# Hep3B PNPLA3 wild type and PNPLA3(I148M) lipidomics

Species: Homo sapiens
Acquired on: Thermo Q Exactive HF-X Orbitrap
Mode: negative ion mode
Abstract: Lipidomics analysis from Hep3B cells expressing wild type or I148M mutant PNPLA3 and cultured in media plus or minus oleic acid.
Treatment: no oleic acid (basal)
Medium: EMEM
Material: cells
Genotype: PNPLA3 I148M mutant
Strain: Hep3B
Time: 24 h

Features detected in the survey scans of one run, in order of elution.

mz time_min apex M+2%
621.5211 12.18 5.5e4 -
696.4884 12.20 2.9e5 -
244.9853 12.20 1.1e5 -
582.2447 12.20 1.0e5 -
888.4984 12.20 9.5e4 -
719.5864 12.20 7.6e4 -
939.5967 12.20 7.6e4 -
926.5346 12.20 7.1e4 -
536.5290 12.20 5.5e4 -
727.6005 12.20 5.1e4 -
523.5098 12.20 3.9e4 -
570.5103 12.21 1.8e5 -
1122.7154 12.21 1.2e5 -
735.5198 12.21 1.2e5 -
737.6782 12.21 8.9e4 -
743.5950 12.21 8.9e4 -
847.5307 12.21 8.3e4 -
738.6819 12.21 7.9e4 -
241.9960 12.21 7.8e4 -
280.9830 12.21 6.4e4 -
776.6044 12.21 6.0e4 -
877.5752 12.21 4.8e4 -
761.5327 12.23 3.3e5 -
800.5457 12.23 2.3e5 -
788.5891 12.23 1.5e5 -
930.6234 12.23 9.3e4 -
931.6269 12.23 9.1e4 -
294.1795 12.23 6.3e4 -
310.9310 12.23 5.7e4 -
735.5819 12.24 1.8e5 -
763.6027 12.24 1.5e5 -
232.9312 12.24 4.5e4 -
743.6330 12.24 4.0e4 -
777.6348 12.25 2.2e5 -
902.5149 12.25 1.7e5 -
880.5326 12.25 1.5e5 -
859.5899 12.25 1.2e5 -
638.4984 12.25 1.1e5 -
769.5732 12.25 1.1e5 -
333.0956 12.25 4.8e4 -
812.9707 12.25 4.5e4 -
850.5005 12.27 4.3e4 -
595.3255 12.27 4.0e4 -
484.4456 12.27 3.9e4 -
896.4990 12.28 1.4e5 -
485.0000 12.28 8.6e4 -
964.4853 12.28 8.0e4 -
426.4038 12.28 6.8e4 -
264.9344 12.28 4.2e4 -
826.6354 12.30 1.2e5 -
970.5014 12.30 7.7e4 -
527.4669 12.30 7.3e4 -
300.0966 12.30 6.2e4 -
242.1760 12.30 4.6e4 -
948.5112 12.30 4.2e4 -
212.9105 12.30 4.0e4 -
407.1688 12.31 5.1e4 -
299.9191 12.33 1.1e5 -
903.5936 12.33 5.7e4 -
952.5518 12.33 4.6e4 -
226.9782 12.34 1.6e5 -
249.9636 12.34 1.1e5 -
304.9141 12.34 5.1e4 -
329.0327 12.36 1.0e5 -
910.5800 12.36 8.9e4 -
271.0159 12.36 6.6e4 -
892.6074 12.36 4.0e4 -
212.9788 12.37 2.7e5 -
1249.7783 12.37 4.9e4 -
555.4983 12.37 4.5e4 -
1233.7836 12.37 4.3e4 -
812.5817 12.39 2.8e5 -
687.4972 12.39 1.9e5 -
242.9433 12.39 1.6e5 -
467.4469 12.39 1.6e5 -
799.5498 12.39 1.2e5 -
690.5085 12.39 7.5e4 -
964.5517 12.39 6.9e4 -
226.9656 12.39 6.0e4 -
958.5335 12.39 6.0e4 -
724.5299 12.40 9.6e4 -
990.5667 12.40 5.8e4 -
806.6692 12.40 4.5e4 -
699.5169 12.40 4.4e4 -
713.5129 12.42 6.2e4 -
762.5662 12.43 2.7e5 -
946.5799 12.43 1.9e5 -
911.5744 12.43 1.3e5 -
206.9723 12.43 8.3e4 -
914.5352 12.45 2.3e5 -
908.5211 12.48 3.3e5 -
778.9781 12.48 3.2e5 -
1509.1572 12.48 3.1e5 -
1606.1218 12.49 3.3e5 -
1614.1627 12.49 2.4e5 -
1638.1704 12.49 1.8e5 -
1500.0991 12.49 1.7e5 -
804.4383 12.51 2.6e5 -
1535.1728 12.54 2.9e5 -
1648.1400 12.55 3.0e5 -
